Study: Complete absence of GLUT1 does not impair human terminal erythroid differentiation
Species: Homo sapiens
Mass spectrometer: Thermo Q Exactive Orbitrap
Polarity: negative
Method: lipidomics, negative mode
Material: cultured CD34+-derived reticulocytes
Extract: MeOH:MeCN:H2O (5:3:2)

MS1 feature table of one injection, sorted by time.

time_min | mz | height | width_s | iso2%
1.06 | 606.0745 | 1.2e5 | 8 | -
1.06 | 295.0501 | 9.2e4 | 7 | -
1.06 | 322.0689 | 8.8e4 | 7 | -
1.06 | 662.1022 | 6.5e4 | 8 | -
1.06 | 170.8323 | 4.4e4 | 14 | -
1.06 | 238.0892 | 4.1e4 | 9 | -
1.06 | 342.0443 | 3.2e4 | 8 | -
1.06 | 364.1186 | 3.2e4 | 7 | -
1.06 | 565.0477 | 2.9e4 | 7 | -
1.06 | 378.1338 | 2.9e4 | 9 | -
1.06 | 337.0166 | 2.2e4 | 6 | -
1.06 | 354.0299 | 1.7e4 | 4 | -
1.06 | 193.0646 | 1.7e4 | 5 | -
1.06 | 302.5336 | 1.6e4 | 5 | -
1.06 | 475.1898 | 1.6e4 | 2 | -
1.06 | 198.8558 | 1.6e4 | 10 | -
1.06 | 428.0263 | 1.6e4 | 3 | -
1.06 | 357.0503 | 1.5e4 | 3 | -
1.06 | 131.0337 | 1.4e4 | 14 | -
1.07 | 242.0513 | 3.0e4 | 6 | -
1.07 | 209.1178 | 2.5e4 | 8 | -
1.07 | 193.8541 | 2.5e4 | 30 | -
1.07 | 194.8531 | 2.4e4 | 17 | -
1.07 | 214.0482 | 1.8e4 | 10 | -
1.07 | 547.1211 | 1.7e4 | 4 | -
1.07 | 205.0646 | 1.7e4 | 4 | -
1.07 | 338.0431 | 1.7e4 | 4 | -
1.08 | 190.8586 | 3.2e4 | 11 | -
1.08 | 168.8353 | 2.9e4 | 12 | -
1.08 | 144.8652 | 2.2e4 | 7 | -
1.08 | 250.1197 | 1.6e4 | 25 | -
1.08 | 164.0204 | 4.6e4 | 73 | -
1.08 | 226.1809 | 4.3e4 | 4 | -
1.08 | 286.2026 | 4.0e4 | 3 | -
1.08 | 192.8560 | 1.6e4 | 5 | -
1.08 | 189.0773 | 1.2e4 | 8 | -
1.08 | 261.1355 | 1.1e4 | 4 | -
1.09 | 210.1130 | 1.2e4 | 3 | -
1.10 | 307.1915 | 1.7e4 | 4 | -
1.10 | 221.0816 | 1.4e4 | 23 | -
